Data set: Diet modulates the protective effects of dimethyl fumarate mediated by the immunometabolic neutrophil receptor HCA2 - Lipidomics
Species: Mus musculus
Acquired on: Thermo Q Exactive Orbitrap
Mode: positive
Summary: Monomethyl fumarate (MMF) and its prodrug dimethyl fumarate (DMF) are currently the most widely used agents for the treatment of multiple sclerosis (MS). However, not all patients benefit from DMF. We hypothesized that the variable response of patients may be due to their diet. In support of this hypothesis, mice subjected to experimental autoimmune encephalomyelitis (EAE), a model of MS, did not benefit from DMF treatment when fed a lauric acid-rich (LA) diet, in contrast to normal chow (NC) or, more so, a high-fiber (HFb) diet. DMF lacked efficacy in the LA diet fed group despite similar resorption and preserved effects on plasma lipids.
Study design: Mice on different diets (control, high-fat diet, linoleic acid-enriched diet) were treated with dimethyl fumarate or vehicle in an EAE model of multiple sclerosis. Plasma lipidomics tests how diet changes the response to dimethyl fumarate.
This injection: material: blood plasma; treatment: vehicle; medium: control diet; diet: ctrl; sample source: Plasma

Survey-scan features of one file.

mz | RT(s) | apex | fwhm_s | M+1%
1034.7520 | 1108 | 2.9e5 | 8 | 59
628.6384 | 1108 | 2.0e5 | 8 | -
646.6483 | 1111 | 1.8e6 | 13 | 45
687.5673 | 1111 | 8.1e5 | 16 | 47
908.7345 | 1111 | 6.6e5 | 13 | 67
1767.3284 | 1111 | 5.1e5 | 8 | -
913.6898 | 1111 | 4.8e5 | 10 | -
1635.3617 | 1111 | 3.5e5 | 8 | -
933.6929 | 1111 | 2.6e5 | 33 | -
737.5819 | 1111 | 2.2e5 | 10 | -
987.6811 | 1113 | 5.9e6 | 11 | 69
841.7097 | 1113 | 2.4e6 | 23 | -
1008.7734 | 1113 | 1.6e6 | 11 | 69
1920.4260 | 1113 | 1.2e6 | 8 | 123
881.7582 | 1113 | 1.1e6 | 25 | -
1007.7754 | 1113 | 6.8e5 | 11 | -
947.7634 | 1113 | 4.3e5 | 22 | 48
822.7287 | 1113 | 3.3e5 | 8 | -
1130.8698 | 1113 | 2.7e5 | 13 | 63
1038.7829 | 1113 | 2.7e5 | 13 | 43
929.7407 | 1113 | 2.7e5 | 19 | -
1175.6669 | 1113 | 2.1e5 | 13 | 81
972.6067 | 1113 | 2.0e5 | 8 | -
1794.3746 | 1113 | 2.0e5 | 11 | 145
852.7091 | 1113 | 1.9e5 | 16 | -
1016.7674 | 1114 | 1.1e7 | 9 | 78
1021.7229 | 1114 | 6.7e6 | 9 | 71
910.7471 | 1114 | 1.3e6 | 31 | 63
915.7019 | 1114 | 8.7e5 | 12 | -
1037.6975 | 1114 | 8.0e5 | 11 | 85
1870.4099 | 1114 | 6.1e5 | 13 | 139
890.7226 | 1117 | 5.4e6 | 27 | 64
895.6775 | 1117 | 3.2e6 | 29 | 71
1042.7842 | 1117 | 1.1e6 | 10 | -
1047.7379 | 1117 | 6.4e5 | 9 | 71
1820.3940 | 1117 | 3.4e5 | 18 | 147
911.6524 | 1117 | 3.3e5 | 27 | 71
566.8878 | 1117 | 2.1e5 | 85 | -
702.8628 | 1117 | 2.0e5 | 50 | -
840.7060 | 1119 | 4.2e6 | 25 | -
